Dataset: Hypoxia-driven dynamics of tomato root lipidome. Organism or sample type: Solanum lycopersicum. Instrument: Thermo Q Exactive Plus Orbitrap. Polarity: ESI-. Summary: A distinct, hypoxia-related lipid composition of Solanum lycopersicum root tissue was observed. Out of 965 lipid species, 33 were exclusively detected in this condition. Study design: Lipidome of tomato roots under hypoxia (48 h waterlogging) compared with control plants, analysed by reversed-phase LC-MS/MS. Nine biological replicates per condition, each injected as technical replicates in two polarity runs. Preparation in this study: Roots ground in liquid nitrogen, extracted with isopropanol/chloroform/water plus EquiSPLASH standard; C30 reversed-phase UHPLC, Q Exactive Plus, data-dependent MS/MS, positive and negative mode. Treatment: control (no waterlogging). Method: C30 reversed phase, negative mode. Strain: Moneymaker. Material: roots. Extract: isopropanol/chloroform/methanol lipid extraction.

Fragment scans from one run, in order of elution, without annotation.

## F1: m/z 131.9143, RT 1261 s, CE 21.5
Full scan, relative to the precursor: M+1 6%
70.5985 ... 25
99.9244 ... 11
100.9326 ... 4
115.9193 ... 100
123.3899 ... 4

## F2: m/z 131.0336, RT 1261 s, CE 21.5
85.0645 ... 28
87.0435 ... 62
99.9242 ... 51
113.9249 ... 100

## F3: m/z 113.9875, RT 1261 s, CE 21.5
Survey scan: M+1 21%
68.9942 ... 100
69.9976 ... 77
70.8795 ... 11
70.8839 ... 6
97.9297 ... 4
113.9876 ... 17

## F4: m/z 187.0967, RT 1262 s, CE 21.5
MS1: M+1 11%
99.9245 ... 4
125.0956 ... 44
142.8971 ... 6
143.8975 ... 6
158.8916 ... 9
159.8929 ... 16
187.0968 ... 100

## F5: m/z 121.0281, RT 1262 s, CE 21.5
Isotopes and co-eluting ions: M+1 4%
61.8766 ... 3
97.2648 ... 11
97.2708 ... 5
121.0281 ... 100

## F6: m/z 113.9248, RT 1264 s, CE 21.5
57.0329 ... 3
68.9942 ... 100
69.0049 ... 64
69.9975 ... 91
97.9297 ... 8
113.9249 ... 62

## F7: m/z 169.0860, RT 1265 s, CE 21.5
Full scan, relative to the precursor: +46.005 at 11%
52.5940 ... 7
71.1729 ... 30
95.3459 ... 6
125.0958 ... 100
141.4564 ... 7
161.2580 ... 7
169.0858 ... 47

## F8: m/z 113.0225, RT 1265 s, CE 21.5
68.9942 ... 100

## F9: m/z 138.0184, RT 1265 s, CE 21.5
62.0822 ... 4
83.1165 ... 4
95.1203 ... 4
100.8676 ... 4
106.0497 ... 4
108.0204 ... 11
138.0184 ... 100

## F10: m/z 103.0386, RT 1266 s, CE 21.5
57.0331 ... 100
59.0486 ... 15
94.0766 ... 8
100.9247 ... 16
103.0386 ... 27

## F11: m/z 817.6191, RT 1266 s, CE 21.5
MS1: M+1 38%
60.5090 ... 25
60.6299 ... 30
61.7850 ... 22
67.2952 ... 32
71.1707 ... 100
71.1750 ... 70
88.8287 ... 25
114.3456 ... 29
114.3538 ... 29
159.8647 ... 29
192.1090 ... 29
207.4983 ... 27
239.4937 ... 26

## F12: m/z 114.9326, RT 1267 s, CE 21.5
53.0346 ... 3
68.9942 ... 41
69.9974 ... 4
71.0121 ... 4
97.9298 ... 15
99.9242 ... 54
108.0484 ... 3
114.9327 ... 100

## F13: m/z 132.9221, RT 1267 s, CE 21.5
100.9322 ... 6
115.9193 ... 100
116.9193 ... 5
132.9221 ... 22

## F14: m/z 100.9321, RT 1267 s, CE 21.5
99.9243 ... 35
100.9029 ... 1
100.9245 ... 42
100.9321 ... 100
100.9443 ... 14
101.0227 ... 2

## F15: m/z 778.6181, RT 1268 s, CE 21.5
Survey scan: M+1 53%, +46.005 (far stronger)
68.9941 ... 13
112.9842 ... 100

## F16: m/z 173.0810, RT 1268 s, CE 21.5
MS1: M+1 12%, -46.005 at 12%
53.0111 ... 7
59.0120 ... 6
73.9411 ... 6
91.9358 ... 6
99.9243 ... 15
111.0801 ... 59
115.9194 ... 11
116.9272 ... 13
137.8167 ... 6
173.0810 ... 100

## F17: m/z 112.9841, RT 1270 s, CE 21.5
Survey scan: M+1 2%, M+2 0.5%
68.9942 ... 100
112.9841 ... 10

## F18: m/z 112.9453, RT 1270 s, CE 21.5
68.9942 ... 100

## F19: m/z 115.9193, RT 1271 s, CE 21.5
69.9831 ... 1
69.9873 ... 3
99.9243 ... 11
115.9193 ... 100

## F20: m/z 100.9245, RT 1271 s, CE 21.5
63.0142 ... 3
97.9717 ... 3
100.9245 ... 100

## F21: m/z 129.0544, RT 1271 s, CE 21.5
59.9197 ... 15
70.9748 ... 100
85.0279 ... 30
110.9391 ... 19

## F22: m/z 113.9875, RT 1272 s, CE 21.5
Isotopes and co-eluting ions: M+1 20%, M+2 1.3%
59.0486 ... 3
68.9942 ... 100
69.9976 ... 92
97.9299 ... 7
113.9875 ... 18

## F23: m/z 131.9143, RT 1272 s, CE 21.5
68.9412 ... 62
99.9243 ... 10
100.9323 ... 7
115.9193 ... 100

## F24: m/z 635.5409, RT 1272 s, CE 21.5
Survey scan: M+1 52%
117.9081 ... 3
141.1597 ... 5
591.5518 ... 9
635.5406 ... 100

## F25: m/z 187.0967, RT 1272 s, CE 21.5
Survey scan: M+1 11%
52.9888 ... 3
70.9938 ... 18
99.9241 ... 4
125.0958 ... 49
139.9677 ... 3
142.8971 ... 13
143.8978 ... 18
158.8921 ... 19
159.8927 ... 23
187.0968 ... 100

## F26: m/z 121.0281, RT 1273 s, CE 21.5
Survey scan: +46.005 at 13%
70.6006 ... 24
73.5654 ... 3
77.3035 ... 4
121.0282 ... 100

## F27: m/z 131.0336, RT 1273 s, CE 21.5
61.0868 ... 13
85.0642 ... 29
87.0435 ... 54
87.0800 ... 13
99.9243 ... 42
113.9250 ... 100
131.0335 ... 37

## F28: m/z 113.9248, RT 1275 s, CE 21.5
68.9942 ... 100
69.9087 ... 14
69.9132 ... 9
69.9976 ... 91
97.9298 ... 8
113.9248 ... 70

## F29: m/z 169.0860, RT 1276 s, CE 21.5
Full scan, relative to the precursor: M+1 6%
125.0600 ... 7
125.0958 ... 100
169.0858 ... 24

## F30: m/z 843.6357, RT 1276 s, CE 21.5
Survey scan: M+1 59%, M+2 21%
306.8136 ... 74
353.8094 ... 78
673.3068 ... 82
751.5613 ... 88
768.1846 ... 79
799.3218 ... 100

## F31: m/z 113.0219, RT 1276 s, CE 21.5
68.9942 ... 100

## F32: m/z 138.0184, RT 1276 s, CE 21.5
71.0307 ... 4
77.9269 ... 4
81.8967 ... 5
84.0102 ... 5
108.0200 ... 14
138.0184 ... 100

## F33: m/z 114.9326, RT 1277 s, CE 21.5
68.9942 ... 52
71.0487 ... 4
73.9435 ... 4
97.9296 ... 6
99.9243 ... 60
105.0842 ... 4
114.9326 ... 100

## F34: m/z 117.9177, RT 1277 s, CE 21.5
99.9243 ... 100
100.9244 ... 11
101.9228 ... 4
117.9178 ... 33

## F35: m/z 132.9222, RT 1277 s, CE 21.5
100.9320 ... 6
115.9193 ... 100
116.9196 ... 4
132.9221 ... 21

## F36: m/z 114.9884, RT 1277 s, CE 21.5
68.9942 ... 74
97.9298 ... 13
99.9243 ... 100
114.9884 ... 6

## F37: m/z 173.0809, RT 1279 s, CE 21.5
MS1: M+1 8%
59.0122 ... 8
111.0800 ... 59
115.9191 ... 9
116.9269 ... 11
173.0808 ... 100

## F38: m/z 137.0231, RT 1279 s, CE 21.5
75.9205 ... 17
93.0329 ... 82
93.0442 ... 42
108.0200 ... 27
137.0229 ... 100

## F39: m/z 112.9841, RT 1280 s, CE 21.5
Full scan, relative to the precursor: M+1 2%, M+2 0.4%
68.9942 ... 100
112.9842 ... 9

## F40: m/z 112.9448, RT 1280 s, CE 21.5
68.9942 ... 100
